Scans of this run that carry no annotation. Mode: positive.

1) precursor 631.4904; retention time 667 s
158.961 8
628.755 20
629.090 18
629.422 18
629.558 24
629.767 5
631.496 100

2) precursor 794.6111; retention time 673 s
794.611 100

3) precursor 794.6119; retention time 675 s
484.325 1
794.612 100

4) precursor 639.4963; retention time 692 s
639.420 3
639.498 100

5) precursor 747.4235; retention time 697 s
132.989 3
337.273 6
343.170 16
344.182 3
345.171 3
346.172 3
365.151 100
366.155 19
367.151 39
368.152 7
399.190 3
408.092 4
409.098 4
439.188 7
441.187 4
613.473 3
637.464 5
640.500 3
701.419 49
702.420 16
703.417 19
704.422 6

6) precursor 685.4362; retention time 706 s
158.964 1
685.436 100

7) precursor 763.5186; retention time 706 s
101.071 100
102.073 5
158.961 15
226.950 13
725.377 6

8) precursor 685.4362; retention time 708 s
685.436 100

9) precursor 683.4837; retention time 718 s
90.975 2
301.206 1
325.212 1
559.519 3
615.496 100
615.575 2
616.499 44
617.504 11

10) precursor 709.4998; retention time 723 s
90.977 6
158.962 9
226.954 4
327.230 4
641.512 100
642.517 54
643.517 9
644.524 3
705.800 13
706.135 18
706.462 5
706.820 3

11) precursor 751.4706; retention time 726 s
158.967 5
365.152 12
367.169 14
369.169 3
615.496 100
616.501 35
617.503 11
703.432 7
705.431 5

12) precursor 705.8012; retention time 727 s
641.513 100
642.514 19
690.465 5
705.800 62

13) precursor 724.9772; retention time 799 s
246.863 1
560.998 1
582.016 8
583.020 1
599.933 1
602.019 5
619.922 1
637.952 3
661.942 1
663.945 3
665.944 1
681.958 8
682.954 2
683.958 4
684.955 1
691.952 2
693.955 1
701.960 100
702.966 13
703.961 44
704.960 6
711.956 36
712.960 4
713.954 16
714.967 1
724.976 5

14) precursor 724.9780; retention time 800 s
214.916 1
230.891 2
246.868 1
248.902 2
264.874 1
496.978 1
560.993 2
562.007 1
582.017 10
583.020 1
599.928 2
602.029 6
619.940 2
637.953 3
661.952 2
663.950 2
681.953 10
683.953 5
701.961 100
702.965 15
703.961 44
704.959 3
711.955 34
712.956 3
713.956 14
714.952 2
724.975 8

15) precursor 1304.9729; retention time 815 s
602.015 1
622.035 2
681.953 2
701.960 100
702.965 14
703.958 43
704.961 5
705.962 1
711.957 24
712.960 4
713.954 14
714.958 1
724.977 1
1304.973 14

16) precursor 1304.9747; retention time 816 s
622.022 1
683.955 1
701.962 100
702.960 15
703.960 41
704.964 7
711.956 29
712.956 4
713.953 12
714.961 1
724.988 2
1304.973 14

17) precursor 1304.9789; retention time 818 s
602.022 1
681.946 3
683.960 1
701.962 100
702.966 17
703.959 54
704.963 6
705.974 1
711.958 26
712.950 4
713.956 14
714.956 3
724.978 2
1304.970 15

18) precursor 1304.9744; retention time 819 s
681.949 2
683.957 1
701.962 100
702.965 14
703.960 45
704.962 4
711.958 23
712.969 3
713.952 10
714.955 1
724.990 2
1304.971 13

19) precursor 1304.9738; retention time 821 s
681.960 2
701.961 100
702.965 14
703.958 46
704.966 6
705.967 1
711.956 24
712.962 3
713.950 9
714.961 2
1304.970 15

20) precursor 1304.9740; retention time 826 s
681.962 2
683.968 1
701.961 100
702.965 15
703.958 44
704.965 6
711.957 27
712.954 5
713.954 9
714.960 3
724.977 2
1304.977 17

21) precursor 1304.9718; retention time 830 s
622.027 3
681.964 3
701.961 100
702.965 15
703.961 40
704.958 5
711.958 28
712.961 5
713.953 7
1304.975 18

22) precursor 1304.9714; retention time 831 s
602.021 4
622.028 2
681.963 2
701.960 100
702.961 13
703.958 53
704.967 6
705.958 2
711.957 35
712.960 3
713.959 14
714.957 3
1304.976 19

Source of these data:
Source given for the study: food metagenome
Instrument: maXis
Material: Couscous_plain_cooked_NS_as_to_fat_added_in_cooking
Setting: solid material, frozen
Food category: food_source_plant
Extract: ethanol-water (19:1)
Method: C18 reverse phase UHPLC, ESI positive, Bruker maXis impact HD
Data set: GFOP - Food - Beverage - Data set 1
Tags: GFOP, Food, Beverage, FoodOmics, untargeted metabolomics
